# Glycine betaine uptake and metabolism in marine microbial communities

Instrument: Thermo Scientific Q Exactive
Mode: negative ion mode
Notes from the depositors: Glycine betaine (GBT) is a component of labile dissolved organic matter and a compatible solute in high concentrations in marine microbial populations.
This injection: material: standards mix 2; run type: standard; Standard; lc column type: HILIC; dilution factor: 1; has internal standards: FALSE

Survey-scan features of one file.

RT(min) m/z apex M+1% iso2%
5.23 60.9665 1.4e6 - -
5.25 106.0399 6.1e6 - -
5.28 60.9957 5.4e6 - -
5.32 134.0462 1.6e7 - -
5.32 266.0897 1.0e6 13 -
5.39 106.0399 6.3e6 - -
5.39 60.9832 1.2e6 - -
5.40 107.0352 1.5e6 - -
5.40 80.9640 1.1e6 - -
5.40 109.0396 1.1e6 - -
5.49 60.9879 6.4e6 - -
5.49 61.0016 1.2e6 - -
5.54 60.9832 1.2e6 - -
5.55 60.9958 6.5e6 - -
5.57 61.0005 1.3e6 - -
5.59 122.0237 1.7e6 - -
5.71 61.9871 2.3e6 - -
5.74 61.0003 1.3e6 - -
5.77 106.0399 1.0e7 5 -
5.77 107.0352 1.6e6 - -
5.77 132.0557 1.3e6 - -
5.79 60.9666 1.3e6 - -
5.82 60.9832 1.3e6 - -
5.85 122.0237 1.9e6 - -
5.97 111.0189 4.1e6 - -
5.99 60.9958 5.9e6 - -
6.00 106.0399 7.1e6 - -
6.00 107.0352 1.4e6 - -
6.00 132.0558 1.0e6 - -
6.02 61.0008 1.2e6 - -
6.05 172.0067 7.4e6 - -
6.05 243.0623 3.9e6 11 -
6.05 369.0612 3.1e6 13 -
6.09 60.9667 1.3e6 - -
6.09 61.0166 1.2e6 - -
6.20 103.0276 1.6e6 - -
6.23 106.0399 1.5e7 5 -
6.23 107.0352 2.8e6 - -
6.23 132.0557 1.9e6 - -
6.23 60.9834 1.3e6 - -
6.23 109.0397 1.2e6 - -
6.23 91.0290 1.2e6 - -
6.23 145.0510 1.1e6 - -
6.29 124.9904 1.7e7 - -
6.29 60.9878 5.2e6 - -
6.29 61.9871 2.0e6 - -
6.35 60.9958 5.6e6 - -
6.35 60.9668 1.4e6 - -
6.39 60.9831 1.2e6 - -
6.41 102.0266 1.1e7 - -
6.46 106.0399 7.7e6 - -
6.46 107.0352 1.8e6 - -
6.50 83.0239 1.7e6 - -
6.55 101.0233 2.4e8 - -
6.60 135.0303 3.8e6 7 -
6.61 106.0399 6.1e6 - -
6.64 137.0235 3.0e6 - -
6.64 61.0009 1.3e6 - -
6.70 328.0456 5.1e6 - -
6.72 85.0283 1.7e6 - -
6.72 83.0127 1.0e6 - -
6.75 60.9831 1.2e6 - -
6.77 94.9795 3.4e6 - -
6.78 103.0389 4.4e7 4 -
6.78 80.9156 3.6e7 - -
6.78 78.9177 3.1e7 - -
6.78 60.9958 5.1e6 - -
6.78 140.9184 2.9e6 - -
6.78 142.9163 2.8e6 - -
6.78 180.8415 2.4e6 - -
6.78 178.8435 2.2e6 - -
6.80 61.0004 1.2e6 - -
6.83 60.9668 1.8e6 - -
6.83 93.0335 1.3e6 - -
6.83 61.0166 1.2e6 - -
6.83 60.9831 1.1e6 - -
6.86 106.0399 1.3e7 - -
6.86 107.0352 2.2e6 - -
6.86 109.0396 2.0e6 - -
6.86 82.0399 1.4e6 - -
6.86 91.0290 1.2e6 - -
6.86 132.0558 1.1e6 - -
6.86 92.0243 1.1e6 - -
6.90 372.0303 1.8e6 - -
7.00 106.0399 5.8e6 - -
7.00 107.0352 1.0e6 - -
7.01 60.9957 6.0e6 - -
7.04 374.0281 1.7e6 - -
7.06 60.9832 1.4e6 - -
7.10 303.6815 1.4e6 - -
7.12 60.9669 1.3e6 - -
7.20 60.9879 6.1e6 - -
7.23 61.0005 1.4e6 - -
7.24 85.0283 1.3e6 - -
7.26 61.0011 1.2e6 - -
7.32 106.0399 5.5e6 4 -
7.32 107.0352 1.3e6 - -
7.32 60.9831 1.2e6 - -
7.44 60.9668 1.8e6 - -
7.44 61.0166 1.3e6 - -
